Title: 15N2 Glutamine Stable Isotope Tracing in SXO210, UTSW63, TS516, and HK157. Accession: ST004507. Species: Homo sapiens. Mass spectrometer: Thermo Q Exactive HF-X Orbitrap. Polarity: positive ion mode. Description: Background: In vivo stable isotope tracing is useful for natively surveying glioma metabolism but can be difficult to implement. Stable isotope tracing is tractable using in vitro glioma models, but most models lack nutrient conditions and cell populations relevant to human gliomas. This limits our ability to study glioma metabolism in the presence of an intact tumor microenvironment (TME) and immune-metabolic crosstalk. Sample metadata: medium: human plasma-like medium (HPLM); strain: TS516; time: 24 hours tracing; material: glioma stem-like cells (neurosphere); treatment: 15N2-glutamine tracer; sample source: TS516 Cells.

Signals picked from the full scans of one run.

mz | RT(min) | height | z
391.910 | 13.47 | 1.3e5 | -
175.114 | 13.47 | 1.3e5 | -
239.026 | 13.47 | 9.1e4 | -
175.130 | 13.47 | 5.6e4 | -
391.875 | 13.47 | 5.1e4 | -
311.133 | 13.47 | 4.8e4 | -
93.021 | 13.47 | 4.4e4 | -
802.755 | 13.47 | 3.9e4 | -
164.091 | 13.47 | 3.7e4 | -
404.175 | 13.47 | 3.7e4 | -
221.016 | 13.49 | 1.3e5 | -
353.954 | 13.49 | 1.1e5 | -
418.891 | 13.49 | 5.1e4 | -
260.906 | 13.49 | 3.4e4 | -
159.112 | 13.49 | 2.7e4 | -
299.922 | 13.49 | 2.6e4 | -
176.115 | 13.51 | 1.3e5 | -
199.038 | 13.51 | 5.2e4 | -
134.117 | 13.51 | 3.5e4 | -
390.876 | 13.53 | 3.0e5 | -
170.128 | 13.53 | 2.9e5 | -
158.092 | 13.53 | 1.7e5 | -
224.832 | 13.53 | 8.5e4 | -
197.100 | 13.53 | 6.8e4 | -
345.086 | 13.53 | 4.1e4 | -
314.145 | 13.53 | 3.9e4 | -
143.106 | 13.53 | 3.1e4 | -
338.935 | 13.53 | 2.4e4 | -
356.068 | 13.53 | 2.4e4 | -
374.902 | 13.55 | 3.9e5 | -
130.097 | 13.55 | 2.1e5 | -
175.163 | 13.55 | 1.5e5 | -
257.967 | 13.55 | 1.3e5 | -
175.114 | 13.55 | 1.3e5 | -
175.125 | 13.55 | 1.1e5 | -
175.077 | 13.55 | 1.1e5 | -
98.060 | 13.55 | 7.0e4 | -
183.061 | 13.55 | 6.5e4 | -
128.070 | 13.55 | 6.1e4 | -
422.863 | 13.55 | 4.1e4 | -
373.097 | 13.55 | 4.1e4 | -
184.073 | 13.55 | 2.9e4 | -
241.014 | 13.55 | 2.3e4 | -
382.043 | 13.57 | 6.8e4 | -
274.993 | 13.57 | 5.1e4 | -
376.837 | 13.57 | 4.7e4 | -
240.994 | 13.57 | 3.3e4 | -
220.924 | 13.57 | 2.9e4 | -
89.055 | 13.57 | 2.6e4 | -
572.825 | 13.59 | 7.6e4 | -
377.933 | 13.59 | 4.9e4 | -
300.859 | 13.59 | 3.3e4 | -
175.135 | 13.59 | 2.9e4 | -
476.795 | 13.59 | 2.7e4 | -
317.933 | 13.61 | 1.6e5 | -
111.055 | 13.61 | 8.5e4 | -
87.055 | 13.61 | 5.2e4 | -
382.875 | 13.61 | 4.6e4 | -
125.107 | 13.61 | 4.4e4 | -
281.037 | 13.61 | 3.7e4 | -
175.128 | 13.61 | 3.4e4 | -
392.909 | 13.61 | 3.3e4 | -
456.811 | 13.61 | 3.0e4 | -
235.056 | 13.61 | 2.6e4 | -
131.129 | 13.61 | 2.6e4 | -
470.841 | 13.61 | 2.4e4 | -
372.866 | 13.61 | 2.3e4 | -
190.107 | 13.63 | 8.1e4 | -
262.887 | 13.63 | 6.6e4 | -
394.946 | 13.63 | 4.9e4 | -
668.813 | 13.63 | 4.9e4 | -
461.898 | 13.63 | 4.6e4 | -
297.081 | 13.63 | 4.4e4 | -
215.027 | 13.63 | 3.5e4 | -
219.082 | 13.63 | 3.1e4 | -
150.026 | 13.63 | 2.8e4 | -
786.781 | 13.63 | 2.8e4 | -
365.205 | 13.63 | 2.8e4 | -
118.110 | 13.63 | 2.8e4 | -
149.059 | 13.63 | 2.3e4 | -
452.879 | 13.65 | 2.9e5 | -
175.114 | 13.65 | 1.6e5 | -
257.932 | 13.65 | 1.1e5 | -
143.039 | 13.65 | 1.0e5 | -
358.959 | 13.65 | 7.0e4 | -
469.852 | 13.65 | 5.9e4 | -
122.107 | 13.65 | 5.1e4 | -
262.976 | 13.65 | 4.7e4 | -
172.152 | 13.65 | 4.5e4 | -
193.133 | 13.65 | 3.7e4 | -
164.091 | 13.65 | 3.6e4 | -
120.065 | 13.65 | 3.2e4 | -
224.062 | 13.65 | 2.9e4 | -
317.004 | 13.65 | 2.6e4 | -
356.891 | 13.65 | 2.6e4 | -
393.907 | 13.65 | 2.5e4 | -
130.061 | 13.65 | 2.5e4 | -
400.884 | 13.65 | 2.4e4 | -
151.115 | 13.65 | 2.4e4 | -
156.113 | 13.65 | 2.3e4 | -
